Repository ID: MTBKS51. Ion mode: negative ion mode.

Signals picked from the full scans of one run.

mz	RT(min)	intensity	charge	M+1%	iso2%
117.927	14.57	4.0e1	-	-	-
199.849	14.65	3.8e1	-	-	-
405.261	14.69	4.1e1	-	-	-
199.853	14.71	3.7e1	-	-	-
405.268	14.76	4.2e1	-	-	-
134.893	14.87	7.7e1	-	-	-
325.180	14.91	5.6e1	-	-	-
136.889	14.91	4.0e1	-	-	-
199.849	15.00	5.9e1	-	-	-
144.923	15.04	3.7e1	-	-	-
216.854	15.08	4.2e1	-	-	-
114.935	15.09	3.7e1	-	-	-
174.864	15.09	3.5e1	-	-	-
144.920	15.10	4.5e1	-	-	-
325.185	15.13	4.2e1	-	-	-
216.850	15.15	4.3e1	-	-	-
293.177	15.19	4.0e1	-	-	-
707.459	15.21	4.1e1	-	-	-
144.923	15.22	4.6e1	1	18	-
395.255	15.24	4.7e1	-	-	-
136.892	15.26	3.9e1	-	-	-
116.923	15.30	3.7e2	-	-	-
117.926	15.32	8.8e1	-	-	-
325.180	15.32	4.1e1	-	-	-
216.852	15.33	5.0e1	-	-	-
457.313	15.34	3.7e1	-	-	-
144.924	15.35	4.3e1	-	-	-
114.935	15.38	3.5e1	-	-	-
293.179	15.39	3.8e1	-	-	-
113.926	15.47	4.2e1	-	-	-
200.854	15.48	7.0e1	-	-	-
112.984	15.49	4.1e1	-	-	-
274.788	15.49	3.7e1	-	-	-
325.186	15.49	3.5e1	-	-	-
707.457	15.52	4.2e1	-	-	-
293.177	15.53	3.8e1	-	-	-
199.850	15.55	9.7e1	-	-	-
216.854	15.58	5.0e1	-	-	-
113.924	15.58	3.7e1	-	-	-
125.927	15.60	4.7e1	-	-	-
405.265	15.61	1.1e2	-	-	-
114.933	15.61	3.9e1	-	-	-
113.925	15.65	3.9e1	-	-	-
406.268	15.69	3.5e1	-	-	-
707.453	15.71	4.6e1	-	-	-
405.265	15.73	1.3e2	-	-	-
200.854	15.74	9.1e1	-	-	-
293.177	15.75	3.8e1	-	-	-
112.985	15.76	4.4e1	-	-	-
613.397	15.80	3.5e1	-	-	-
355.155	15.82	6.6e1	1	38	54
112.985	15.83	5.3e1	-	-	-
136.891	15.85	4.2e1	-	-	-
467.312	15.96	1.7e2	1	36	-
216.854	15.96	3.9e1	-	-	-
707.462	15.97	3.7e1	-	-	-
293.177	15.97	4.6e1	-	-	-
200.856	15.98	1.1e2	-	-	-
117.924	15.98	7.1e1	-	-	-
101.931	15.98	4.8e1	-	-	-
499.353	16.01	3.9e1	-	-	-
216.849	16.02	3.6e1	-	-	-
713.176	16.04	3.6e1	-	-	-
200.854	16.08	9.6e1	-	-	-
234.820	16.08	4.2e1	-	-	-
101.929	16.08	4.1e1	-	-	-
199.851	16.09	8.0e1	-	-	-
144.923	16.09	3.7e1	-	-	-
655.499	16.11	4.1e1	-	-	-
327.252	16.12	5.0e1	-	-	-
467.318	16.13	3.9e1	-	-	-
201.859	16.14	4.3e1	-	-	-
353.265	16.20	5.2e1	-	-	-
683.498	16.25	2.0e2	1	52	-
113.926	16.27	4.3e1	-	-	-
684.498	16.28	1.1e2	-	-	-
406.268	16.30	4.2e1	-	-	-
741.420	16.31	4.7e1	-	-	-
134.895	16.34	8.6e1	1	15	-
572.426	16.36	2.4e2	-	-	-
197.810	16.38	3.8e1	-	-	-
573.431	16.41	9.5e1	1	35	-
199.849	16.41	7.3e1	-	-	-
117.927	16.41	6.0e1	-	-	-
495.309	16.44	2.0e2	1	38	13
423.327	16.44	6.6e1	-	-	-
683.480	16.51	5.7e1	-	-	-
523.336	16.54	7.3e1	1	38	-
669.454	16.56	3.9e1	-	-	-
683.502	16.57	4.7e1	-	-	-
451.314	16.58	8.1e2	1	34	8
113.923	16.60	3.7e1	-	-	-
467.334	16.62	5.7e1	-	-	-
405.269	16.64	1.0e2	-	-	-
451.321	16.71	1.2e2	-	-	-
113.925	16.72	3.5e1	-	-	-
901.659	16.73	4.1e1	-	-	-
683.492	16.78	3.8e1	-	-	-
136.891	16.84	6.2e1	-	-	-
199.851	16.87	6.5e1	-	-	-
117.923	16.88	4.7e1	-	-	-
437.336	16.90	5.0e2	1	33	-
439.350	16.90	3.6e1	-	-	-
451.323	16.92	7.5e1	-	-	-
495.342	17.02	1.2e2	1	33	-
466.335	17.05	5.2e2	1	23	-
406.269	17.05	3.8e1	-	-	-
199.849	17.06	1.0e2	-	-	-
218.824	17.06	8.4e1	-	-	-
697.509	17.07	6.4e1	1	54	-
479.315	17.08	1.9e2	1	28	-
144.922	17.08	4.7e1	-	-	-
699.488	17.09	4.4e1	-	-	-
200.855	17.10	1.6e2	-	-	-
481.326	17.15	3.8e2	1	41	10
113.925	17.17	5.8e1	-	-	-
485.278	17.17	3.8e1	-	-	-
451.349	17.19	6.2e2	1	39	-
218.826	17.21	5.2e1	-	-	-
405.264	17.23	1.4e2	-	-	-
669.515	17.25	1.9e2	1	55	-
112.984	17.26	1.3e2	-	-	-
479.346	17.26	1.2e2	-	-	-
480.343	17.26	5.0e1	-	-	-
117.921	17.27	5.0e1	-	-	-
218.827	17.31	5.1e1	-	-	-
135.891	17.32	4.3e1	-	-	-
670.516	17.33	4.4e1	-	-	-
699.495	17.35	5.3e1	-	-	-
451.337	17.37	7.9e1	-	-	-
113.928	17.39	5.4e1	-	-	-
697.512	17.39	6.9e1	1	54	-
135.895	17.39	4.4e1	-	-	-
683.500	17.41	3.8e1	-	-	-
134.892	17.42	2.9e2	-	-	-
136.891	17.42	1.3e2	-	-	-
101.931	17.45	5.9e1	-	-	-
113.927	17.45	3.7e1	-	-	-
667.501	17.45	4.2e1	-	-	-
467.317	17.46	6.3e1	-	-	-
218.821	17.49	5.5e1	-	-	-
667.508	17.49	4.4e1	-	-	-
199.849	17.50	9.7e1	-	-	-
406.265	17.50	4.3e1	-	-	-
113.926	17.52	4.9e1	-	-	-
466.354	17.52	4.6e1	-	-	-
481.327	17.56	5.2e1	-	-	-
695.538	17.56	3.9e1	-	-	-
201.855	17.57	3.6e1	-	-	-
669.484	17.58	1.2e2	1	50	18
485.276	17.58	3.8e1	-	-	-
117.924	17.59	6.3e1	-	-	-
123.901	17.60	7.0e1	-	-	-
225.796	17.60	5.0e1	-	-	-
100.930	17.61	2.6e2	-	-	-
114.936	17.61	6.8e1	-	-	-
214.833	17.61	6.1e1	1	20	-
125.900	17.61	6.0e1	-	-	-
405.264	17.63	2.2e2	1	25	-
134.865	17.63	5.9e1	-	-	-
132.867	17.63	5.3e1	-	-	-
465.335	17.63	4.7e1	-	-	-
144.922	17.64	6.3e1	-	-	-
200.853	17.68	7.6e1	-	-	-
451.333	17.68	4.6e1	-	-	-
697.479	17.71	2.3e2	1	53	-
132.869	17.71	4.4e1	-	-	-
719.466	17.71	4.1e1	-	-	-
669.497	17.71	3.7e1	-	-	-
199.850	17.72	6.6e1	-	-	-
465.346	17.72	4.2e1	-	-	-
125.900	17.79	3.9e1	-	-	-
763.572	17.81	4.6e1	-	-	-
192.887	17.82	7.1e2	-	-	-
146.900	17.82	4.3e2	-	-	-
102.910	17.82	4.0e2	-	-	-
148.899	17.82	2.6e2	-	-	-
851.528	17.82	1.6e2	-	-	-
157.930	17.82	9.1e1	-	-	-
180.859	17.83	5.8e2	-	-	-
178.863	17.83	5.1e2	-	-	-
182.859	17.83	4.5e2	-	-	-
138.868	17.83	3.2e2	-	-	-
184.858	17.83	1.8e2	-	-	-
482.707	17.83	1.5e2	-	-	-
140.867	17.83	1.5e2	-	-	-
145.929	17.83	8.8e1	-	-	-
170.831	17.83	6.4e2	-	-	-
172.828	17.83	5.3e2	-	-	-
174.828	17.83	2.9e2	-	-	-
176.829	17.83	1.0e2	-	-	-
115.918	17.84	1.2e2	-	-	-
102.948	17.84	1.1e2	-	-	-
141.870	17.85	5.4e1	-	-	-
287.780	17.85	4.7e1	-	-	-
125.873	17.86	1.7e2	-	-	-
206.826	17.86	6.9e1	-	-	-
134.893	17.87	2.4e2	-	-	-
116.926	17.87	2.2e2	-	-	-
432.619	17.87	5.6e1	-	-	-
312.735	17.87	5.5e1	-	-	-
262.761	17.87	5.0e1	-	-	-
201.802	17.88	2.8e2	-	-	-
241.795	17.88	1.4e2	-	-	-
158.847	17.88	1.3e2	-	-	-
243.792	17.88	8.1e1	-	-	-
162.834	17.89	7.1e2	-	-	-
199.799	17.89	6.2e2	-	-	-
358.722	17.89	5.4e1	-	-	-
277.770	17.89	4.3e1	-	-	-
127.869	17.90	1.1e2	-	-	-
141.866	17.90	8.5e1	-	-	-
207.831	17.90	6.6e1	-	-	-
176.835	17.90	5.3e1	-	-	-
143.863	17.90	4.0e1	-	-	-
179.838	17.90	3.7e1	-	-	-
126.881	17.91	9.6e1	-	-	-
163.843	17.91	3.9e1	-	-	-
128.878	17.92	6.1e1	-	-	-
136.909	17.94	6.7e1	-	-	-
253.835	17.94	5.9e1	-	-	-
136.873	17.94	4.2e1	-	-	-
208.830	17.94	3.6e1	-	-	-
297.827	17.94	5.7e1	-	-	-
134.873	17.94	4.5e1	-	-	-
180.898	17.95	8.2e1	-	-	-
570.696	17.95	6.5e1	-	-	-
654.639	17.96	4.8e1	-	-	-
560.677	17.97	4.6e1	-	-	-
420.783	17.97	4.3e1	-	-	-
217.862	17.98	7.8e1	-	-	-
174.873	17.98	5.0e1	-	-	-
102.948	17.99	1.5e2	-	-	-
217.859	17.99	8.0e1	-	-	-
218.866	17.99	6.8e1	-	-	-
352.850	17.99	6.6e1	-	-	-
424.773	17.99	4.1e1	-	-	-
263.865	18.00	1.2e2	-	-	-
146.937	18.00	1.1e2	-	-	-
145.930	18.00	4.7e1	-	-	-
364.796	18.00	3.8e1	-	-	-
307.854	18.01	1.1e2	-	-	-
570.706	18.01	8.4e1	-	-	-
103.919	18.01	3.9e1	-	-	-
262.855	18.02	9.5e1	-	-	-
173.872	18.02	8.4e1	-	-	-
190.926	18.03	1.3e2	-	-	-
453.781	18.03	6.7e1	-	-	-
642.642	18.03	3.9e1	-	-	-
496.703	18.03	3.8e1	-	-	-
525.703	18.04	6.0e1	-	-	-
137.009	18.06	4.6e1	-	-	-
424.786	18.07	3.6e1	-	-	-
352.850	18.09	5.3e1	-	-	-
137.007	18.10	4.9e1	-	-	-
307.851	18.26	4.8e1	-	-	-
190.929	18.36	5.4e1	-	-	-
146.936	18.44	4.2e1	-	-	-
137.008	18.81	5.7e1	-	-	-
